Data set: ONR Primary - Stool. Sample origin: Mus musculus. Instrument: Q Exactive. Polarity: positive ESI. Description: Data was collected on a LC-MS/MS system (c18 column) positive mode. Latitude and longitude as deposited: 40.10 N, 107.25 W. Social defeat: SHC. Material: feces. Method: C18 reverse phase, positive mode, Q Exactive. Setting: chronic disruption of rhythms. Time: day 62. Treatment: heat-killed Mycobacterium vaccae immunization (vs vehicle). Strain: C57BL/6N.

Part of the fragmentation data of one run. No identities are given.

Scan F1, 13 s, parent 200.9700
strong (>30%): 190.989
medium (5-30%): 134.999 162.994 84.960 200.973 153.009 172.978 191.990 102.970

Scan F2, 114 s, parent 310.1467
strong (>30%): 310.145 146.027
medium (5-30%): 100.021 99.035
weak (<5%): 66.084

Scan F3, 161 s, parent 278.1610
strong (>30%): 278.160 120.081
medium (5-30%): 136.062 260.153 107.984

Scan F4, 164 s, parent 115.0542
strong (>30%): 115.054 72.937
medium (5-30%): 70.065 74.938 73.938 56.965 91.948 92.948
weak (<5%): 90.948 57.935 50.068

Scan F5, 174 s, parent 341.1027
strong (>30%): 208.029 182.050
medium (5-30%): 341.105 134.081 149.825
weak (<5%): 122.984

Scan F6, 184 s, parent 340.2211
strong (>30%): 340.222
medium (5-30%): 253.189 208.029 182.050 310.211 246.011 137.071 51.010

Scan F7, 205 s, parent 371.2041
strong (>30%): 371.201
medium (5-30%): 206.118 91.911 115.949

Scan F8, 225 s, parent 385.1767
strong (>30%): 385.178
medium (5-30%): 91.914 220.134 237.160 258.251 278.154
weak (<5%): 152.921 56.934

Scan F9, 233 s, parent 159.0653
strong (>30%): 117.070 131.086 117.959 144.094 91.912 58.087 123.911 73.010 74.014

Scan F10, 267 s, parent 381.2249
strong (>30%): 381.220
medium (5-30%): 91.913 329.856 84.906

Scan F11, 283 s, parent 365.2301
strong (>30%): 365.230
medium (5-30%): 146.982 128.926 75.085 70.065
weak (<5%): 109.113 78.093

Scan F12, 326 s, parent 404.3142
strong (>30%): 331.309 358.324 95.060 329.874

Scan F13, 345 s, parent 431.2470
strong (>30%): 431.248 413.236
medium (5-30%): 206.755 230.200

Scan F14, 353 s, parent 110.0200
strong (>30%): 87.004
medium (5-30%): 96.009 67.055 72.937 77.999

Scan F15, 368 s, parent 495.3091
strong (>30%): 495.306 184.073
weak (<5%): 260.260 104.106 300.123 198.185 130.879

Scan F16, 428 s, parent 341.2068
strong (>30%): 341.208
medium (5-30%): 71.086 266.278 283.123 170.189 71.952 64.910

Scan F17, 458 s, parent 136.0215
strong (>30%): 136.022
weak (<5%): 97.109

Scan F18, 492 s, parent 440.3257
strong (>30%): 440.326
medium (5-30%): 158.034 305.281
weak (<5%): 53.967 62.972

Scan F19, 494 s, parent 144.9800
strong (>30%): 121.966
medium (5-30%): 62.929 103.956

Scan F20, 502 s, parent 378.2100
strong (>30%): 337.182 355.194 335.167
medium (5-30%): 279.840 137.863 100.024 59.078
weak (<5%): 61.903

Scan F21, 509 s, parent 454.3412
strong (>30%): 454.342
medium (5-30%): 172.050 305.281
weak (<5%): 161.181 156.896

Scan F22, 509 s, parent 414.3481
strong (>30%): 151.075 414.350 191.105 150.068
medium (5-30%): 411.040 305.185
weak (<5%): 166.077 83.958

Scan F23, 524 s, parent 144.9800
strong (>30%): 121.966
medium (5-30%): 62.929 103.956

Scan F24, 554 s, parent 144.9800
strong (>30%): 121.966
medium (5-30%): 62.929 103.956

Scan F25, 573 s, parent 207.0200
strong (>30%): 115.964 133.975
medium (5-30%): 165.114 59.013

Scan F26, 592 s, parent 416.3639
strong (>30%): 151.075 416.365
medium (5-30%): 150.068 191.106
weak (<5%): 152.082

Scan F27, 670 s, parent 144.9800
strong (>30%): 121.966
medium (5-30%): 103.956 62.929

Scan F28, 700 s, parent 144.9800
strong (>30%): 121.966
medium (5-30%): 62.929 103.956

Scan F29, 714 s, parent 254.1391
strong (>30%): 254.140 231.899 208.884
medium (5-30%): 220.884 113.964 230.892 117.960 172.087 226.894 59.931 93.952 57.936
